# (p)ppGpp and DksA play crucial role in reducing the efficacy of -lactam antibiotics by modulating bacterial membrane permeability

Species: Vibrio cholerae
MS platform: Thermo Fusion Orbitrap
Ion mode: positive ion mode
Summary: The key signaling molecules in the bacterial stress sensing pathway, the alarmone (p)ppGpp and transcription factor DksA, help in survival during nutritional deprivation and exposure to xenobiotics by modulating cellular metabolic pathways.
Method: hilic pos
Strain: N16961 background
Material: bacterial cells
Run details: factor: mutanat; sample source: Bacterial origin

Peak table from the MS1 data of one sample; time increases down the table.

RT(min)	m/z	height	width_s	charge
19.80	444.4050	1.5e4	23	-
19.80	569.3638	1.3e4	18	1
19.80	191.1040	1.3e4	43	-
19.80	447.3470	1.2e4	14	-
19.80	243.1829	6.7e3	11	-
19.80	139.0503	5.7e3	16	-
19.80	564.6246	4.6e3	12	-
19.83	483.2906	9.3e3	25	-
19.83	465.3342	8.1e3	11	-
19.83	169.0761	6.1e3	21	-
19.83	562.6273	5.7e3	60	-
19.83	445.3348	5.1e3	18	-
19.83	483.0760	4.9e3	23	-
19.83	584.6092	4.9e3	27	-
19.86	462.3612	2.2e4	20	-
19.86	175.1635	1.5e4	144	-
19.86	308.7719	7.3e3	50	-
19.86	476.6006	5.3e3	14	-
19.86	139.0754	5.2e3	28	-
19.86	104.0707	4.7e3	30	-
19.89	181.1700	5.5e4	20	1
19.89	139.1230	2.8e4	27	-
19.89	237.2326	2.0e4	14	-
19.89	546.6533	5.9e3	67	-
19.89	616.4474	4.5e3	18	-
19.89	284.7795	4.4e3	66	-
19.92	153.1387	1.5e4	25	-
19.92	223.2169	1.3e4	14	-
19.92	209.2012	1.2e4	14	-
19.92	708.5118	1.0e4	20	-
19.92	276.2533	6.7e3	14	-
19.92	292.7979	6.1e3	67	-
19.92	569.5337	4.8e3	16	-
19.92	484.6529	4.8e3	28	-
19.92	112.0758	4.6e3	37	-
19.92	334.7903	4.4e3	41	-
19.92	588.6515	4.3e3	12	-
19.95	195.1856	6.3e4	12	1
19.95	701.4097	3.0e4	25	1
19.95	324.7405	1.8e4	90	-
19.95	364.7331	6.8e3	69	-
19.95	269.2112	5.8e3	28	-
19.95	146.0812	5.4e3	34	-
19.95	352.7618	5.3e3	34	-
19.95	97.0762	5.2e3	32	-
19.95	152.8883	5.1e3	94	-
19.98	515.4130	4.6e4	21	1
19.98	573.4661	2.4e4	18	1
19.98	537.3950	9.2e3	23	-
19.98	612.1817	7.1e3	27	-
19.98	292.7927	6.1e3	64	-
20.01	288.2898	2.8e4	27	1
20.01	274.2741	2.1e4	14	-
20.01	167.1543	1.6e4	23	-
20.01	133.0860	4.7e3	16	-
20.01	137.1074	4.5e3	35	-
20.04	96.9279	1.1e4	119	-
20.04	380.7070	7.0e3	55	-
20.07	244.7919	1.8e4	92	-
20.07	326.7379	1.3e4	135	-
20.07	560.4710	1.0e4	21	-
20.07	600.5200	9.4e3	28	1
20.07	111.0918	9.3e3	50	-
20.07	146.1652	6.5e3	85	-
20.07	276.8316	5.7e3	59	-
20.07	101.0962	4.8e3	39	-
20.07	687.2013	4.7e3	14	-
20.07	415.4089	4.6e3	12	-
20.10	316.7274	1.6e4	108	-
20.10	402.6680	8.6e3	83	-
20.10	560.5829	4.6e3	35	-
20.13	684.2031	2.6e4	37	1
20.13	376.6837	1.1e4	83	-
20.13	246.7896	7.2e3	74	-
20.13	203.0811	7.0e3	59	-
20.13	532.5618	6.2e3	80	-
20.13	410.7205	5.3e3	71	-
20.13	570.6797	4.7e3	20	-
20.16	178.8735	3.0e4	418	-
20.16	202.1802	2.5e4	57	1
20.16	450.6162	6.8e3	67	-
20.16	252.8055	6.6e3	76	-
20.16	366.7251	5.2e3	94	-
20.16	568.5384	5.2e3	28	-
20.16	348.7591	4.7e3	11	-
20.16	621.4500	4.6e3	20	-
20.16	510.6770	4.3e3	12	-
20.19	758.2218	3.0e4	39	1
20.19	302.7507	1.6e4	92	-
20.19	163.1230	1.4e4	18	-
20.19	168.8622	1.1e4	82	-
20.19	426.6944	7.4e3	89	-
20.19	268.8314	6.5e3	60	-
20.19	372.7462	6.5e3	60	-
20.19	286.7766	5.8e3	82	-
20.19	366.7307	5.8e3	39	-
20.22	318.7248	2.0e4	108	-
20.22	221.1107	2.0e4	14	-
20.22	628.5512	1.1e4	28	1
20.22	320.7222	8.8e3	108	-
20.22	394.3468	6.3e3	117	-
20.22	649.4805	5.1e3	35	-
20.22	274.8265	5.1e3	30	-
20.22	657.5860	4.9e3	25	-
20.25	234.9172	5.2e4	12	-
20.25	138.9383	3.4e4	7	-
20.25	634.4184	1.5e4	12	-
20.25	474.6032	8.1e3	83	-
20.25	434.3126	7.1e3	21	-
20.25	564.4804	7.1e3	27	-
20.25	556.4912	6.4e3	11	-
20.25	510.5800	6.3e3	34	-
20.25	416.6157	6.0e3	27	-
20.25	412.3212	5.4e3	11	-
20.28	832.2404	1.1e4	50	-
20.28	203.0855	7.8e3	60	-
20.28	500.6269	6.0e3	67	-
20.28	558.5855	5.6e3	73	-
20.28	139.0503	4.6e3	27	-
20.31	304.2999	1.3e4	28	-
20.31	144.1384	1.1e4	57	-
20.31	386.6939	7.6e3	96	-
20.31	368.7224	6.5e3	71	-
20.31	115.0503	5.4e3	121	-
20.31	394.6552	5.3e3	46	-
20.31	343.7464	4.4e3	60	-
20.34	242.7948	2.3e4	112	-
20.34	400.6705	1.2e4	98	-
20.34	219.1743	6.3e3	7	-
20.34	408.7229	5.6e3	80	-
20.37	226.8208	1.6e4	105	-
20.37	300.7534	1.4e4	99	-
20.37	374.6860	9.1e3	90	-
20.37	244.2635	7.9e3	25	-
20.37	364.3422	5.4e3	67	-
20.37	484.6529	5.2e3	30	-
20.37	442.6549	5.0e3	23	-
20.37	122.0894	4.3e3	37	-
20.40	258.2792	2.4e4	12	-
20.40	382.6989	1.2e4	46	-
20.40	656.5825	1.0e4	39	-
20.40	833.2414	8.2e3	39	1
20.40	328.7355	6.0e3	55	-
20.40	677.5116	5.2e3	30	-
20.40	230.2478	4.3e3	9	-
20.43	351.3299	6.3e3	41	-
20.43	564.3378	5.9e3	14	-
20.43	352.7620	4.9e3	9	-
20.43	473.2649	4.5e3	23	-
20.43	361.9814	4.5e3	16	-
20.46	424.6969	6.6e3	78	-
20.46	482.6556	4.8e3	46	-
20.48	384.6963	1.5e4	80	-
20.48	249.1962	6.2e3	14	-
20.48	118.0944	5.0e3	62	-
20.48	290.2771	4.5e3	37	-
20.51	390.6600	7.7e3	121	-
20.51	221.1384	5.5e3	62	-
20.51	436.6472	5.3e3	25	-
20.51	368.2415	4.4e3	23	-
20.51	186.2216	4.3e3	7	-
20.54	268.2383	1.3e4	14	-
20.54	684.6139	7.3e3	46	-
20.57	334.1121	1.8e4	11	-
20.57	458.6290	8.7e3	90	-
20.60	247.1805	1.3e4	20	-
20.60	227.2118	7.6e3	21	-
20.60	304.7481	6.7e3	101	-
20.60	235.1904	4.6e3	55	-
20.63	254.2227	2.9e4	16	1
20.63	306.2720	4.5e3	20	-
20.66	906.2599	4.5e3	39	-
20.66	334.7903	4.4e3	18	-
20.69	213.1961	1.5e4	18	-
20.69	398.6731	1.1e4	78	-
20.69	460.6265	6.2e3	71	-
20.72	240.2071	2.4e4	18	-
20.72	360.7092	6.8e3	92	-
20.72	314.7989	6.3e3	80	-
20.72	237.1962	4.7e3	16	-
20.75	378.6810	8.6e3	67	-
20.75	157.1700	5.9e3	11	-
20.75	534.5591	5.8e3	67	-
20.75	209.2013	5.0e3	14	-
20.75	310.3105	4.6e3	59	-
20.78	510.5800	6.1e3	30	-
20.78	269.8137	5.8e3	78	-
20.78	345.7439	4.6e3	11	-
20.78	104.9924	4.4e3	12	-
20.81	215.2231	7.7e3	83	-
20.81	538.1627	4.5e3	55	-
20.84	130.1591	6.5e4	34	1
20.84	674.4062	5.7e3	113	-
20.84	366.7308	4.4e3	30	-
20.87	226.1914	4.6e4	27	1
20.87	185.1649	1.6e4	28	-
20.87	157.1336	5.5e3	51	-
20.87	112.0758	5.3e3	44	-
20.87	361.9816	4.9e3	12	-
20.87	448.6187	4.7e3	23	-
20.87	190.8232	4.3e3	32	-
20.90	212.1183	7.8e3	25	-
20.90	167.1543	6.0e3	28	-
20.90	200.1839	4.9e3	82	-
20.93	392.6580	9.6e3	78	-
20.93	686.2014	4.9e3	9	-
20.93	515.4128	4.5e3	12	-
20.96	182.1904	1.5e4	16	-
20.96	101.0962	5.3e3	83	-
20.96	159.1129	5.2e3	101	-
20.96	712.3457	4.7e3	44	-
20.96	268.1041	4.6e3	30	-
20.99	212.1757	1.9e4	43	-
20.99	721.3933	6.5e3	121	-
20.99	794.7229	6.3e3	12	-
20.99	72.0809	5.7e3	126	-
21.02	308.2334	5.8e3	20	-
21.05	331.7618	6.6e3	167	-
21.05	705.4195	5.0e3	25	-
21.08	206.1540	9.8e3	27	-
21.08	450.6166	6.2e3	12	-
21.08	583.5105	5.2e3	21	-
21.08	425.6631	4.9e3	28	-
21.08	207.1592	4.5e3	14	-
21.08	737.3668	4.3e3	20	-
21.14	169.0374	5.9e3	147	-
21.14	631.4868	5.5e3	64	-
21.14	703.4219	5.3e3	32	-
21.14	351.3300	5.1e3	30	-
21.14	153.1274	4.5e3	21	-
21.16	197.8733	6.0e3	112	-
21.19	155.1543	6.8e3	48	-
21.19	663.4353	6.2e3	99	-
21.19	144.1213	5.6e3	41	-
21.22	246.1601	6.2e3	25	-
21.22	770.3041	5.9e3	21	-
21.22	403.6971	5.7e3	14	-
21.22	524.5435	5.4e3	53	-
21.22	686.2008	5.2e3	41	-
21.22	329.7646	5.1e3	145	-
21.22	347.3157	4.5e3	35	-
21.22	468.3897	4.3e3	32	-
21.25	127.1231	7.0e3	105	-
21.25	192.1747	6.4e3	39	-
21.25	232.1445	5.0e3	34	-
21.25	433.2416	4.8e3	21	-
21.28	198.1601	6.1e3	85	-
21.28	614.4502	5.1e3	78	-
21.28	461.0568	4.9e3	37	-
21.28	274.2459	4.7e3	34	-
21.28	361.9815	4.5e3	35	-
21.31	464.6613	4.3e3	30	-
21.34	192.1383	1.3e4	43	-
21.34	553.5597	6.9e3	112	-
21.34	627.4925	5.6e3	78	-
21.34	649.4582	4.7e3	32	-
21.37	994.0990	6.0e3	12	-
21.37	390.7288	5.7e3	27	-
21.37	388.7315	5.5e3	60	-
21.37	496.4209	5.1e3	34	-
21.37	218.1540	5.0e3	14	-
21.37	329.1726	4.6e3	48	-
21.37	133.0860	4.6e3	32	-
21.40	178.1227	3.1e4	57	-
21.40	752.3329	6.2e3	85	-
21.40	115.0868	5.6e3	106	-
21.40	185.1478	5.0e3	27	-
21.40	586.4970	4.4e3	14	-
21.43	118.0944	4.3e3	18	-
21.46	141.9129	5.9e3	144	-
21.46	273.1672	5.1e3	34	-
21.49	978.1248	5.1e3	21	-
21.49	624.4365	4.4e3	14	-
21.52	659.4400	7.9e3	138	-
21.52	179.1261	4.7e3	39	-
21.55	960.1541	4.7e3	20	-
21.58	190.8232	5.6e3	67	-
21.61	184.1444	3.9e4	131	-
21.64	124.0870	5.8e3	57	-
21.64	770.3041	5.1e3	51	-
21.64	703.4218	4.9e3	32	-
21.64	717.3987	4.7e3	50	-
21.67	143.1180	5.6e4	124	-
21.67	101.1074	6.3e3	108	-
21.67	286.2378	4.4e3	32	-
21.70	777.8518	4.9e3	18	-
21.73	127.1231	5.2e3	32	-
21.76	276.2534	7.7e3	105	-
21.76	512.5639	5.2e3	41	-
21.76	394.3530	5.2e3	14	-
21.81	200.1839	4.6e3	59	-
21.84	567.5364	6.3e3	98	-
21.84	215.1254	5.8e3	133	-
21.84	133.0860	4.6e3	12	-
21.84	532.5324	4.5e3	41	-
21.87	712.3451	6.6e3	23	-
21.87	826.6635	5.2e3	23	-
21.87	964.2197	5.1e3	14	-
21.87	329.1726	4.9e3	39	-
21.90	178.1339	1.1e4	32	-
21.90	936.2664	5.9e3	28	-
21.90	680.3978	4.9e3	73	-
21.90	705.4193	4.9e3	23	-
21.90	115.0867	4.6e3	12	-
21.93	257.2475	5.1e3	28	-
21.93	846.5560	4.6e3	21	-
21.96	978.1249	6.4e3	16	-
21.96	578.3173	6.0e3	32	-
21.96	153.1274	5.5e3	25	-
21.96	144.1213	5.4e3	30	-
21.96	588.4944	4.3e3	14	-
21.99	766.3097	6.3e3	112	-
21.99	390.7289	4.7e3	41	-
22.02	994.0988	5.4e3	28	-
22.02	538.1627	5.1e3	28	-
22.02	523.6006	4.9e3	16	-
22.05	425.6632	5.7e3	59	-
22.05	81.0449	5.4e3	76	-
22.05	372.3191	5.2e3	46	-
22.05	226.1591	5.2e3	151	-
22.05	912.4765	4.7e3	18	-
22.08	128.1435	1.6e4	30	-
22.11	848.5541	6.0e3	44	-
22.11	207.1591	5.1e3	35	-
22.11	502.2648	4.5e3	12	-
22.11	779.8495	4.3e3	16	-
22.14	314.7988	6.0e3	35	-
22.14	403.6969	5.7e3	18	-
22.14	703.4217	5.1e3	18	-
22.14	137.1074	4.6e3	46	-
22.17	909.3445	6.0e3	23	-
22.17	293.1960	5.2e3	27	-
22.17	115.0869	4.3e3	23	-
22.23	131.1180	5.6e3	12	-
22.23	112.0758	4.6e3	27	-
22.26	891.4495	6.5e3	11	-
22.26	852.5480	4.6e3	20	-
22.26	306.3004	4.4e3	20	-
22.29	226.1802	5.7e3	55	-
22.29	388.7315	5.2e3	27	-
22.29	394.3468	5.1e3	30	-
22.32	524.5436	6.3e3	14	-
22.32	973.1695	6.0e3	41	-
22.38	978.1254	5.7e3	12	-
22.38	310.3104	4.8e3	11	-
22.41	104.1071	5.2e3	28	-
22.44	933.3079	4.9e3	20	-
22.44	881.4629	4.5e3	18	-
22.46	197.8733	5.8e3	50	-
22.46	988.1072	5.1e3	34	-
22.46	941.2926	4.6e3	18	-
22.46	207.1591	4.4e3	14	-
22.46	192.1747	4.3e3	12	-
22.55	144.1384	4.5e3	11	-
22.55	133.0860	4.5e3	14	-
22.55	274.2459	4.5e3	20	-
22.55	818.6744	4.5e3	44	-
22.55	240.8662	4.5e3	11	-
22.55	116.0707	4.4e3	28	-
22.58	524.3067	5.0e3	21	-
22.61	805.7342	4.8e3	16	-
22.64	434.3127	3.3e4	9	-
22.64	415.2190	6.1e3	30	-
22.64	367.7050	5.1e3	21	-
22.64	967.1780	4.3e3	14	-
22.67	267.1721	4.9e3	21	-
22.67	186.1601	4.8e3	34	-
22.67	371.1013	4.3e3	16	-
22.70	124.0870	4.9e3	35	-
22.70	510.3274	4.7e3	14	-
22.73	98.0714	4.6e3	18	-
22.76	196.9524	5.4e3	32	-
22.76	81.0449	5.4e3	32	-
22.79	438.6311	5.6e3	32	-
22.79	663.4354	5.4e3	20	-
22.82	228.8130	4.5e3	28	-
